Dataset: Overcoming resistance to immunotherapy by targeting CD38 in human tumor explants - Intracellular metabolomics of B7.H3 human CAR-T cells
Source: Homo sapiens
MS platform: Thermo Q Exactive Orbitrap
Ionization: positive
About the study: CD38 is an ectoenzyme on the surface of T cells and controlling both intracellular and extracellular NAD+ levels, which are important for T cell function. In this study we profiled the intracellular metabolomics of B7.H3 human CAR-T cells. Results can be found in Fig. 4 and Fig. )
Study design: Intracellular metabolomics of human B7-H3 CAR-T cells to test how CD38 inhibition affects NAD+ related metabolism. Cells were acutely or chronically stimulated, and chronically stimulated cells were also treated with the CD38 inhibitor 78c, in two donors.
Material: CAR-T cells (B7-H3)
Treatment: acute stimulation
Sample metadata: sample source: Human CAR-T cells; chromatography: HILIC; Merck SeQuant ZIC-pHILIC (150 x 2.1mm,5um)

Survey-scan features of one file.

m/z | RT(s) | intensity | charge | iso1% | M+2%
194.104 | 228 | 1.6e6 | - | - | -
126.103 | 228 | 1.6e6 | - | - | -
175.098 | 228 | 1.6e6 | - | - | -
115.087 | 228 | 1.5e6 | - | - | -
139.098 | 228 | 1.5e6 | - | - | -
220.120 | 228 | 1.4e6 | - | - | -
206.104 | 228 | 1.4e6 | - | - | -
102.066 | 228 | 1.3e6 | - | - | -
141.077 | 228 | 1.3e6 | - | - | -
144.113 | 228 | 1.3e6 | - | - | -
208.120 | 228 | 1.3e6 | - | - | -
217.120 | 228 | 1.3e6 | - | - | -
202.109 | 228 | 1.3e6 | - | - | -
165.077 | 228 | 1.3e6 | - | - | -
209.103 | 228 | 1.2e6 | - | - | -
128.082 | 228 | 1.2e6 | - | - | -
164.093 | 228 | 1.2e6 | - | - | -
142.098 | 228 | 1.1e6 | - | - | -
232.120 | 228 | 1.1e6 | - | - | -
131.082 | 228 | 1.1e6 | - | - | -
211.119 | 228 | 1.1e6 | - | - | -
178.109 | 228 | 1.0e6 | - | - | -
191.093 | 228 | 1.0e6 | - | - | -
114.066 | 228 | 1.0e6 | - | - | -
130.098 | 228 | 9.6e5 | - | - | -
183.088 | 228 | 9.3e5 | - | - | -
158.093 | 228 | 9.1e5 | - | - | -
218.104 | 228 | 8.5e5 | - | - | -
195.088 | 228 | 8.5e5 | - | - | -
234.135 | 228 | 8.4e5 | - | - | -
178.098 | 228 | 8.1e5 | - | - | -
161.082 | 228 | 8.1e5 | - | - | -
176.093 | 228 | 8.1e5 | - | - | -
116.082 | 228 | 8.0e5 | - | - | -
259.130 | 228 | 7.9e5 | - | - | -
153.114 | 228 | 7.8e5 | - | - | -
142.061 | 228 | 7.7e5 | - | - | -
124.051 | 228 | 7.6e5 | - | - | -
183.124 | 228 | 7.5e5 | - | - | -
204.125 | 228 | 7.4e5 | - | - | -
153.077 | 228 | 7.4e5 | - | - | -
240.098 | 228 | 7.2e5 | - | - | -
89.071 | 228 | 7.1e5 | - | - | -
192.125 | 228 | 6.9e5 | - | - | -
250.130 | 228 | 6.8e5 | - | - | -
172.108 | 228 | 6.6e5 | - | - | -
219.099 | 228 | 5.7e5 | - | - | -
263.124 | 228 | 5.6e5 | - | - | -
235.119 | 228 | 5.4e5 | - | - | -
113.083 | 228 | 3.7e5 | - | - | -
152.119 | 228 | 3.7e5 | - | - | -
166.109 | 228 | 3.5e5 | - | - | -
100.051 | 228 | 3.3e5 | - | - | -
217.109 | 228 | 3.0e5 | - | - | -
113.024 | 229 | 3.2e5 | - | - | -
168.066 | 230 | 1.5e6 | - | - | -
75.055 | 230 | 7.5e5 | - | - | -
150.055 | 230 | 7.3e5 | - | - | -
235.008 | 230 | 5.0e5 | - | - | -
218.046 | 230 | 3.0e5 | - | - | -
237.048 | 231 | 2.0e6 | - | - | -
196.064 | 231 | 1.7e6 | - | - | -
210.088 | 231 | 8.2e5 | - | - | -
318.099 | 231 | 4.4e5 | - | - | -
359.109 | 231 | 3.4e5 | - | - | -
318.130 | 231 | 3.1e5 | - | - | -
216.087 | 232 | 2.6e6 | 1 | 10 | -
197.056 | 232 | 2.3e6 | 1 | 14 | -
310.104 | 232 | 6.7e5 | - | - | -
253.140 | 232 | 5.2e5 | - | - | -
272.124 | 233 | 7.9e5 | - | - | -
260.125 | 233 | 3.4e5 | - | - | -
90.055 | 233 | 3.3e5 | - | - | -
171.095 | 233 | 3.2e5 | - | - | -
272.077 | 236 | 8.4e5 | - | - | -
313.151 | 236 | 7.2e5 | - | - | -
137.071 | 237 | 1.7e6 | - | - | -
127.050 | 237 | 1.6e6 | - | - | -
155.093 | 237 | 1.3e6 | - | - | -
112.112 | 237 | 5.6e5 | - | - | -
394.146 | 237 | 5.5e5 | - | - | -
103.050 | 237 | 4.1e5 | - | - | -
185.104 | 237 | 3.7e5 | - | - | -
210.099 | 237 | 3.4e5 | - | - | -
181.072 | 237 | 3.1e5 | - | - | -
310.113 | 238 | 1.9e6 | 1 | 10 | 24
343.114 | 238 | 1.5e6 | 1 | 14 | -
343.064 | 238 | 1.0e6 | - | - | -
200.092 | 238 | 8.8e5 | - | - | -
175.083 | 238 | 8.1e5 | - | - | -
262.092 | 238 | 5.4e5 | - | - | -
375.144 | 238 | 4.9e5 | - | - | -
187.108 | 238 | 4.5e5 | - | - | -
174.076 | 239 | 1.8e6 | - | - | -
132.066 | 239 | 6.6e5 | - | - | -
232.101 | 239 | 5.8e5 | - | - | -
257.066 | 239 | 4.6e5 | - | - | -
213.135 | 239 | 3.8e5 | - | - | -
295.033 | 240 | 6.3e5 | - | - | -
271.093 | 240 | 6.2e5 | - | - | -
243.061 | 241 | 7.1e5 | - | - | -
114.055 | 241 | 7.0e5 | - | - | -
171.041 | 241 | 3.2e5 | - | - | -
119.082 | 243 | 2.6e6 | - | - | -
217.082 | 243 | 1.8e6 | - | - | -
180.076 | 243 | 1.1e6 | - | - | -
208.119 | 243 | 9.9e5 | - | - | -
128.118 | 243 | 9.9e5 | - | - | -
87.092 | 243 | 8.7e5 | - | - | -
177.077 | 243 | 4.3e5 | - | - | -
196.120 | 243 | 3.6e5 | - | - | -
228.098 | 243 | 3.5e5 | - | - | -
199.120 | 243 | 3.2e5 | - | - | -
146.093 | 243 | 3.0e5 | - | - | -
226.119 | 244 | 2.4e6 | - | - | -
154.050 | 244 | 6.4e5 | - | - | -
212.056 | 244 | 5.6e5 | - | - | -
251.064 | 244 | 4.3e5 | - | - | -
257.091 | 245 | 7.2e5 | - | - | -
257.089 | 245 | 6.5e5 | - | - | -
205.087 | 245 | 5.8e5 | - | - | -
151.087 | 246 | 9.4e5 | - | - | -
180.022 | 246 | 8.3e5 | - | - | -
301.041 | 247 | 1.1e6 | - | - | -
72.044 | 247 | 7.7e5 | - | - | -
391.175 | 247 | 4.0e5 | - | - | -
257.095 | 247 | 3.7e5 | - | - | -
367.152 | 248 | 1.2e6 | - | - | -
180.100 | 248 | 8.9e5 | - | - | -
443.146 | 248 | 6.1e5 | - | - | -
254.064 | 248 | 6.1e5 | - | - | -
180.105 | 248 | 5.3e5 | - | - | -
229.056 | 248 | 3.9e5 | - | - | -
366.156 | 248 | 3.7e5 | - | - | -
180.062 | 248 | 3.7e5 | - | - | -
74.060 | 251 | 2.0e6 | - | - | -
241.082 | 251 | 7.5e5 | - | - | -
206.083 | 252 | 2.1e6 | - | - | -
283.064 | 252 | 1.3e6 | - | - | -
140.107 | 252 | 1.0e6 | - | - | -
319.114 | 252 | 9.2e5 | - | - | -
327.119 | 252 | 6.0e5 | - | - | -
362.038 | 252 | 4.8e5 | - | - | -
163.080 | 252 | 4.6e5 | - | - | -
88.039 | 252 | 4.4e5 | - | - | -
121.069 | 252 | 3.7e5 | - | - | -
267.034 | 252 | 3.7e5 | - | - | -
380.049 | 252 | 3.7e5 | - | - | -
133.076 | 252 | 3.5e5 | - | - | -
258.074 | 253 | 7.2e5 | - | - | -
154.098 | 254 | 2.6e6 | - | - | -
103.087 | 254 | 2.5e6 | - | - | -
206.103 | 254 | 1.8e6 | - | - | -
155.093 | 254 | 1.8e6 | - | - | -
181.084 | 254 | 1.7e6 | - | - | -
156.077 | 254 | 1.4e6 | - | - | -
181.108 | 254 | 1.4e6 | - | - | -
128.082 | 254 | 1.4e6 | - | - | -
169.109 | 254 | 1.4e6 | - | - | -
117.066 | 254 | 1.3e6 | - | - | -
217.120 | 254 | 1.2e6 | - | - | -
123.067 | 254 | 1.2e6 | - | - | -
145.097 | 254 | 9.7e5 | - | - | -
192.087 | 254 | 8.8e5 | - | - | -
116.082 | 254 | 7.1e5 | - | - | -
224.115 | 254 | 6.4e5 | - | - | -
235.130 | 254 | 5.7e5 | - | - | -
190.071 | 254 | 4.5e5 | - | - | -
198.124 | 254 | 4.2e5 | - | - | -
316.151 | 254 | 3.4e5 | - | - | -
255.145 | 255 | 1.7e6 | - | - | -
367.140 | 255 | 1.5e6 | - | - | -
445.127 | 255 | 1.5e6 | 1 | 26 | -
139.087 | 255 | 1.4e6 | - | - | -
180.098 | 255 | 1.1e6 | - | - | -
180.024 | 255 | 8.7e5 | - | - | -
471.113 | 255 | 8.2e5 | - | - | -
147.088 | 255 | 5.7e5 | - | - | -
183.095 | 255 | 4.8e5 | - | - | -
180.059 | 255 | 3.9e5 | - | - | -
351.110 | 255 | 3.6e5 | - | - | -
161.056 | 255 | 3.6e5 | - | - | -
249.024 | 255 | 3.4e5 | - | - | -
220.183 | 255 | 3.1e5 | - | - | -
302.071 | 256 | 2.4e6 | - | - | -
386.147 | 256 | 2.1e6 | 1 | 18 | -
490.121 | 256 | 1.3e6 | - | - | -
203.053 | 256 | 1.1e6 | - | - | -
307.027 | 256 | 9.7e5 | - | - | -
467.109 | 256 | 6.1e5 | - | - | -
548.201 | 256 | 5.9e5 | - | - | -
275.088 | 256 | 5.1e5 | - | - | -
271.113 | 256 | 4.8e5 | - | - | -
385.150 | 256 | 4.7e5 | - | - | -
660.160 | 256 | 3.9e5 | - | - | -
391.102 | 256 | 3.8e5 | - | - | -
224.094 | 256 | 3.2e5 | - | - | -
444.130 | 256 | 3.1e5 | - | - | -
472.110 | 258 | 1.7e6 | 1 | 18 | -
180.153 | 258 | 8.3e5 | - | - | -
217.105 | 258 | 6.3e5 | - | - | -
301.075 | 258 | 6.2e5 | - | - | -
489.125 | 258 | 4.9e5 | - | - | -
331.131 | 259 | 6.2e5 | - | - | -
146.045 | 260 | 4.9e5 | - | - | -
180.094 | 261 | 2.4e6 | - | - | -
144.079 | 261 | 9.4e5 | - | - | -
143.076 | 261 | 7.7e5 | - | - | -
180.021 | 261 | 5.7e5 | - | - | -
180.067 | 261 | 5.3e5 | - | - | -
341.098 | 261 | 4.8e5 | - | - | -
168.066 | 262 | 1.6e6 | - | - | -
137.065 | 262 | 8.2e5 | - | - | -
127.039 | 262 | 6.2e5 | - | - | -
126.103 | 263 | 2.5e6 | - | - | -
155.093 | 263 | 2.5e6 | - | - | -
145.097 | 263 | 2.4e6 | - | - | -
115.087 | 263 | 2.4e6 | - | - | -
206.103 | 263 | 2.4e6 | - | - | -
117.066 | 263 | 2.4e6 | - | - | -
139.098 | 263 | 2.2e6 | - | - | -
111.092 | 263 | 2.2e6 | - | - | -
107.061 | 263 | 2.0e6 | - | - | -
168.113 | 263 | 2.0e6 | - | - | -
169.109 | 263 | 1.9e6 | - | - | -
128.082 | 263 | 1.8e6 | - | - | -
165.114 | 263 | 1.7e6 | - | - | -
217.120 | 263 | 1.7e6 | - | - | -
194.104 | 263 | 1.7e6 | - | - | -
165.077 | 263 | 1.5e6 | - | - | -
87.092 | 263 | 1.5e6 | - | - | -
144.113 | 263 | 1.5e6 | - | - | -
102.066 | 263 | 1.4e6 | - | - | -
142.098 | 263 | 1.4e6 | - | - | -
130.098 | 263 | 1.3e6 | - | - | -
89.071 | 263 | 1.2e6 | - | - | -
153.114 | 263 | 1.2e6 | - | - | -
192.087 | 263 | 1.2e6 | - | - | -
99.055 | 263 | 1.2e6 | - | - | -
87.055 | 263 | 1.1e6 | - | - | -
116.082 | 263 | 1.1e6 | - | - | -
209.104 | 263 | 1.1e6 | - | - | -
205.109 | 263 | 1.1e6 | - | - | -
142.061 | 263 | 1.1e6 | - | - | -
172.108 | 263 | 1.0e6 | - | - | -
195.088 | 263 | 1.0e6 | - | - | -
211.119 | 263 | 1.0e6 | - | - | -
236.114 | 263 | 1.0e6 | - | - | -
178.098 | 263 | 1.0e6 | - | - | -
183.125 | 263 | 1.0e6 | - | - | -
223.119 | 263 | 9.9e5 | - | - | -
129.102 | 263 | 9.0e5 | - | - | -
128.118 | 263 | 8.9e5 | - | - | -
219.099 | 263 | 7.8e5 | - | - | -
156.114 | 263 | 7.7e5 | - | - | -
189.114 | 263 | 7.3e5 | - | - | -
222.098 | 263 | 7.1e5 | - | - | -
221.104 | 263 | 6.9e5 | - | - | -
199.119 | 263 | 6.4e5 | - | - | -
177.077 | 263 | 6.3e5 | - | - | -
113.082 | 263 | 6.1e5 | - | - | -
75.055 | 263 | 5.7e5 | - | - | -
72.044 | 263 | 5.0e5 | - | - | -
169.070 | 263 | 4.2e5 | - | - | -
228.124 | 263 | 3.8e5 | - | - | -
219.136 | 263 | 3.8e5 | - | - | -
130.061 | 263 | 3.6e5 | - | - | -
221.059 | 265 | 3.2e5 | - | - | -
327.130 | 266 | 1.6e6 | - | - | -
124.063 | 266 | 1.1e6 | - | - | -
144.079 | 266 | 9.7e5 | - | - | -
158.093 | 266 | 8.8e5 | - | - | -
210.043 | 266 | 7.6e5 | - | - | -
224.114 | 266 | 7.3e5 | - | - | -
100.051 | 266 | 5.4e5 | - | - | -
187.072 | 267 | 1.4e6 | - | - | -
156.077 | 268 | 2.5e6 | - | - | -
126.066 | 268 | 2.5e6 | - | - | -
181.108 | 268 | 2.5e6 | - | - | -
175.098 | 268 | 2.4e6 | - | - | -
150.103 | 268 | 2.2e6 | - | - | -
167.093 | 268 | 2.2e6 | - | - | -
138.103 | 268 | 2.2e6 | - | - | -
123.067 | 268 | 2.1e6 | - | - | -
194.104 | 268 | 2.1e6 | - | - | -
138.066 | 268 | 2.0e6 | - | - | -
164.093 | 268 | 1.8e6 | - | - | -
197.104 | 268 | 1.8e6 | - | - | -
164.082 | 268 | 1.8e6 | - | - | -
178.109 | 268 | 1.7e6 | - | - | -
208.120 | 268 | 1.7e6 | - | - | -
177.114 | 268 | 1.6e6 | - | - | -
202.109 | 268 | 1.6e6 | - | - | -
141.077 | 268 | 1.5e6 | - | - | -
131.082 | 268 | 1.5e6 | - | - | -
232.119 | 268 | 1.5e6 | - | - | -
218.104 | 268 | 1.4e6 | - | - | -
176.093 | 268 | 1.3e6 | - | - | -
191.093 | 268 | 1.3e6 | - | - | -
188.092 | 268 | 1.3e6 | - | - | -
183.088 | 268 | 1.2e6 | - | - | -
180.113 | 268 | 1.2e6 | - | - | -
168.077 | 268 | 1.1e6 | - | - | -
211.119 | 268 | 1.1e6 | - | - | -
124.051 | 268 | 1.1e6 | - | - | -
153.077 | 268 | 1.1e6 | - | - | -
236.114 | 268 | 1.1e6 | - | - | -
233.115 | 268 | 1.0e6 | - | - | -
161.082 | 268 | 1.0e6 | - | - | -
192.125 | 268 | 9.9e5 | - | - | -
259.130 | 268 | 9.8e5 | - | - | -
234.135 | 268 | 9.3e5 | - | - | -
113.090 | 268 | 9.0e5 | - | - | -
222.135 | 268 | 8.9e5 | - | - | -
143.076 | 268 | 8.8e5 | - | - | -
134.071 | 268 | 8.7e5 | - | - | -
216.125 | 268 | 8.5e5 | - | - | -
204.125 | 268 | 8.4e5 | - | - | -
250.130 | 268 | 8.2e5 | - | - | -
247.130 | 268 | 8.0e5 | - | - | -
229.120 | 268 | 8.0e5 | - | - | -
150.067 | 268 | 7.9e5 | - | - | -
262.130 | 268 | 7.4e5 | - | - | -
219.124 | 268 | 7.4e5 | - | - | -
246.135 | 268 | 7.3e5 | - | - | -
198.124 | 268 | 7.3e5 | - | - | -
238.130 | 268 | 6.9e5 | - | - | -
108.056 | 268 | 6.7e5 | - | - | -
196.119 | 268 | 6.6e5 | - | - | -
239.114 | 268 | 6.6e5 | - | - | -
235.119 | 268 | 6.0e5 | - | - | -
214.109 | 268 | 6.0e5 | - | - | -
244.119 | 268 | 6.0e5 | - | - | -
203.093 | 268 | 5.8e5 | - | - | -
120.056 | 268 | 5.7e5 | - | - | -
273.146 | 268 | 5.6e5 | - | - | -
186.087 | 268 | 5.6e5 | - | - | -
159.077 | 268 | 5.5e5 | - | - | -
205.120 | 268 | 5.4e5 | - | - | -
209.140 | 268 | 5.4e5 | - | - | -
191.129 | 268 | 5.0e5 | - | - | -
152.119 | 268 | 5.0e5 | - | - | -
123.092 | 268 | 5.0e5 | - | - | -
184.072 | 268 | 4.8e5 | - | - | -
153.102 | 268 | 4.8e5 | - | - | -
316.151 | 268 | 4.7e5 | - | - | -
173.083 | 268 | 4.7e5 | - | - | -
230.104 | 268 | 4.6e5 | - | - | -
231.136 | 268 | 4.5e5 | - | - | -
271.130 | 268 | 4.5e5 | - | - | -
72.044 | 268 | 4.3e5 | - | - | -
253.130 | 268 | 4.2e5 | - | - | -
237.109 | 268 | 4.2e5 | - | - | -
241.119 | 268 | 4.1e5 | - | - | -
298.141 | 268 | 3.5e5 | - | - | -
237.098 | 268 | 3.5e5 | - | - | -
143.092 | 268 | 3.4e5 | - | - | -
265.130 | 268 | 3.2e5 | - | - | -
200.103 | 269 | 1.1e6 | - | - | -
192.077 | 269 | 6.9e5 | - | - | -
187.089 | 269 | 3.5e5 | - | - | -
297.108 | 270 | 2.1e6 | 1 | 16 | 18
261.108 | 270 | 1.4e6 | - | - | -
340.114 | 270 | 1.3e6 | - | - | -
282.109 | 270 | 6.4e5 | - | - | -
375.099 | 270 | 5.6e5 | - | - | -
290.124 | 270 | 4.7e5 | - | - | -
168.150 | 270 | 3.6e5 | - | - | -
217.082 | 271 | 2.1e6 | 1 | 12 | -
148.087 | 271 | 2.0e6 | - | - | -
164.118 | 271 | 1.1e6 | - | - | -
199.072 | 271 | 1.1e6 | - | - | -
182.129 | 271 | 9.8e5 | - | - | -
339.130 | 271 | 9.3e5 | - | - | -
309.127 | 271 | 7.5e5 | - | - | -
281.113 | 271 | 3.6e5 | - | - | -
321.119 | 271 | 3.5e5 | - | - | -
254.114 | 273 | 7.2e5 | - | - | -
468.135 | 273 | 3.9e5 | - | - | -
180.152 | 273 | 3.3e5 | - | - | -
180.080 | 274 | 9.4e5 | - | - | -
103.087 | 276 | 2.4e6 | - | - | -
402.115 | 276 | 1.6e6 | 1 | 22 | -
87.092 | 276 | 8.1e5 | - | - | -
117.090 | 276 | 6.4e5 | - | - | -
169.134 | 276 | 3.8e5 | - | - | -
269.099 | 276 | 3.6e5 | - | - | -
405.134 | 277 | 2.5e6 | 1 | 18 | -
219.142 | 277 | 2.5e6 | - | - | -
312.041 | 277 | 1.4e6 | 1 | 19 | -
289.073 | 277 | 6.7e5 | - | - | -
115.063 | 277 | 6.1e5 | - | - | -
230.145 | 277 | 4.4e5 | - | - | -
166.073 | 277 | 4.1e5 | - | - | -
139.067 | 277 | 3.1e5 | - | - | -
137.082 | 278 | 2.5e6 | - | - | -
111.056 | 278 | 2.2e6 | - | - | -
145.097 | 278 | 1.0e6 | - | - | -
156.077 | 278 | 1.0e6 | - | - | -
144.102 | 278 | 9.3e5 | - | - | -
